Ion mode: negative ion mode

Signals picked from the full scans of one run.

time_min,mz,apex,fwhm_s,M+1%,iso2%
1.72,775.979,1.5e1,5,-,-
1.73,869.944,2.7e1,7,-,-
1.73,811.972,2.0e1,3,-,-
1.73,457.951,2.0e1,6,-,-
1.73,179.881,1.2e1,8,-,-
1.73,134.978,8.1e0,7,-,-
1.73,607.921,3.2e1,2,-,-
1.73,168.894,2.0e1,4,-,-
1.73,116.928,1.8e1,6,-,-
1.73,760.030,1.1e1,5,-,-
1.74,410.941,2.6e1,13,-,-
1.74,388.041,1.9e1,5,-,-
1.74,610.913,9.3e0,4,-,-
1.74,620.025,8.1e0,5,-,-
1.75,493.950,2.3e1,4,-,-
1.75,330.991,1.9e1,5,-,-
1.75,429.972,8.9e0,5,-,-
1.76,913.267,3.2e1,3,-,-
1.77,413.945,1.5e1,2,-,-
1.78,631.172,2.0e1,4,-,-
1.78,111.013,6.1e0,5,-,-
1.79,161.894,6.1e0,5,-,-
1.80,128.036,3.2e1,6,-,-
1.81,102.053,1.4e1,5,-,-
1.81,172.063,7.1e0,4,-,-
1.82,188.058,3.3e1,6,-,-
1.82,103.925,7.4e0,5,-,-
1.83,100.078,4.1e0,4,-,-
1.84,1177.378,1.9e1,3,-,-
1.85,103.921,1.0e1,4,-,-
1.86,352.012,3.2e1,4,-,-
1.86,145.939,3.0e0,4,-,-
1.87,378.027,1.4e1,5,-,-
1.88,120.998,5.1e0,4,-,-
1.88,633.107,5.1e0,4,-,-
1.89,970.196,1.1e1,4,-,-
1.89,344.044,2.8e1,2,-,-
1.89,631.172,2.6e1,5,-,-
1.89,666.056,2.5e1,5,-,-
1.89,667.067,2.0e1,4,-,-
1.90,117.018,1.8e1,3,-,-
1.90,669.196,1.2e1,3,-,-
1.91,272.092,1.1e1,3,-,-
1.95,178.046,1.4e1,5,-,-
1.96,206.971,1.4e1,5,-,-
1.96,122.895,4.1e0,6,-,-
1.96,568.079,4.1e0,4,-,-
2.00,103.922,1.2e1,9,-,-
2.00,146.938,9.1e0,5,-,-
2.00,1160.352,1.2e1,3,-,-
2.00,161.891,6.1e0,6,-,-
2.00,115.918,3.0e0,3,-,-
2.01,172.068,5.1e0,3,-,-
2.02,152.903,1.0e1,8,-,-
2.02,162.986,8.1e0,5,-,-
2.02,540.041,6.1e0,4,-,-
2.02,118.992,5.1e0,6,-,-
2.04,133.051,1.8e1,4,-,-
2.04,1313.916,1.4e1,4,-,-
2.04,661.198,5.1e0,5,-,-
2.05,117.932,5.1e0,5,-,-
2.06,130.086,1.8e1,3,-,-
2.06,134.989,9.1e0,6,-,-
2.06,137.010,3.8e1,14,-,-
2.06,116.925,1.3e1,3,-,-
2.06,186.026,9.1e0,2,-,-
2.06,1466.935,6.1e0,4,-,-
2.06,423.056,4.1e0,4,-,-
2.07,359.022,2.0e1,5,-,-
2.07,218.866,3.0e0,4,-,-
2.09,429.784,3.0e0,5,-,-
2.10,1160.880,6.1e0,8,-,-
2.10,151.892,4.1e0,5,-,-
2.11,359.030,1.5e1,2,-,-
2.11,1467.483,6.1e0,3,-,-
2.11,100.933,3.0e0,3,-,-
2.11,156.954,3.0e0,5,-,-
2.12,152.895,1.2e1,4,-,-
2.13,102.950,1.7e1,29,-,-
2.13,162.980,1.2e1,2,-,-
2.13,477.120,5.1e0,4,-,-
2.13,160.905,4.1e0,2,-,-
2.14,162.896,1.2e1,6,-,-
2.14,176.862,3.0e0,4,-,-
2.14,442.996,2.0e0,4,-,-
2.15,1620.037,3.0e0,3,-,-
2.15,668.093,3.0e0,5,-,-
2.16,100.929,6.1e0,3,-,-
2.16,105.933,5.1e0,4,-,-
2.16,101.942,4.1e0,6,-,-
2.17,116.929,1.9e1,13,-,-
2.17,161.044,1.6e1,10,-,-
2.17,613.137,1.2e1,3,-,-
2.17,329.091,1.4e1,3,-,-
2.17,588.090,2.0e0,5,-,-
2.17,555.875,2.0e0,4,-,-
2.17,160.892,2.0e0,5,-,-
2.18,128.032,3.0e0,5,-,-
2.19,178.978,6.8e0,4,-,-
2.20,611.146,3.5e1,6,-,-
